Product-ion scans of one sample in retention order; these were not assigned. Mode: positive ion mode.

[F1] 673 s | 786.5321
	ion at 123.092, 8
	ion at 124.087, 100
	ion at 125.086, 11
	ion at 127.087, 3
	ion at 337.103, 3
	ion at 495.271, 5
	ion at 496.261, 4
	ion at 551.329, 5
	ion at 621.468, 4
	ion at 663.457, 12
	ion at 664.452, 4
	ion at 783.469, 3

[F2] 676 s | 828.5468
	ion at 124.088, 9
	ion at 129.053, 6
	ion at 148.086, 11
	ion at 162.103, 15
	ion at 164.118, 10
	ion at 165.113, 100
	ion at 165.140, 11
	ion at 166.097, 98
	ion at 167.081, 12
	ion at 167.100, 30
	ion at 168.112, 8
	ion at 285.240, 9
	ion at 349.239, 8
	ion at 377.260, 6
	ion at 379.209, 7
	ion at 422.253, 9
	ion at 449.294, 11
	ion at 523.469, 14
	ion at 533.384, 6
	ion at 545.454, 8
	ion at 547.467, 9
	ion at 826.713, 9

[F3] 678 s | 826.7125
	ion at 129.052, 11
	ion at 148.085, 12
	ion at 149.088, 9
	ion at 161.108, 14
	ion at 162.102, 16
	ion at 163.099, 17
	ion at 164.119, 12
	ion at 165.114, 100
	ion at 166.098, 80
	ion at 167.095, 10
	ion at 167.122, 9
	ion at 217.193, 9
	ion at 341.273, 8
	ion at 523.472, 20
	ion at 524.484, 7
	ion at 535.433, 7
	ion at 551.500, 7
	ion at 685.435, 8
	ion at 686.447, 10
	ion at 822.545, 16
	ion at 823.543, 14
	ion at 826.703, 12

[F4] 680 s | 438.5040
	ion at 186.219, 5
	ion at 438.505, 100

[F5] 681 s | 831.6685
	ion at 124.088, 20
	ion at 129.054, 11
	ion at 148.086, 12
	ion at 165.111, 34
	ion at 166.098, 44
	ion at 167.086, 12
	ion at 253.064, 11
	ion at 341.265, 10
	ion at 349.236, 21
	ion at 363.241, 11
	ion at 377.267, 18
	ion at 449.287, 11
	ion at 477.324, 13
	ion at 509.305, 12
	ion at 524.472, 14
	ion at 545.450, 11
	ion at 617.475, 14
	ion at 709.412, 11
	ion at 730.583, 12
	ion at 813.584, 10
	ion at 814.660, 11
	ion at 831.670, 100

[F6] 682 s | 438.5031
	ion at 270.312, 5
	ion at 438.503, 100

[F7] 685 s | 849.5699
	ion at 190.109, 11
	ion at 849.567, 100

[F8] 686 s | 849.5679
	ion at 190.106, 12
	ion at 849.565, 100

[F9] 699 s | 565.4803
	ion at 153.088, 7
	ion at 237.179, 6
	ion at 279.233, 6
	ion at 449.394, 6
	ion at 491.399, 8
	ion at 492.407, 8
	ion at 547.463, 6
	ion at 548.461, 6
	ion at 565.482, 100

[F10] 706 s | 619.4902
	ion at 495.290, 80
	ion at 617.428, 51
	ion at 617.473, 100
	ion at 619.481, 79

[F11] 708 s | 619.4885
	ion at 495.298, 75
	ion at 617.463, 100
	ion at 617.523, 34

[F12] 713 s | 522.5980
	ion at 520.594, 5
	ion at 522.598, 100

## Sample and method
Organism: Cyanobacteria
MS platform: maXis
Title: Cyanobacteria Plate 32 33 34
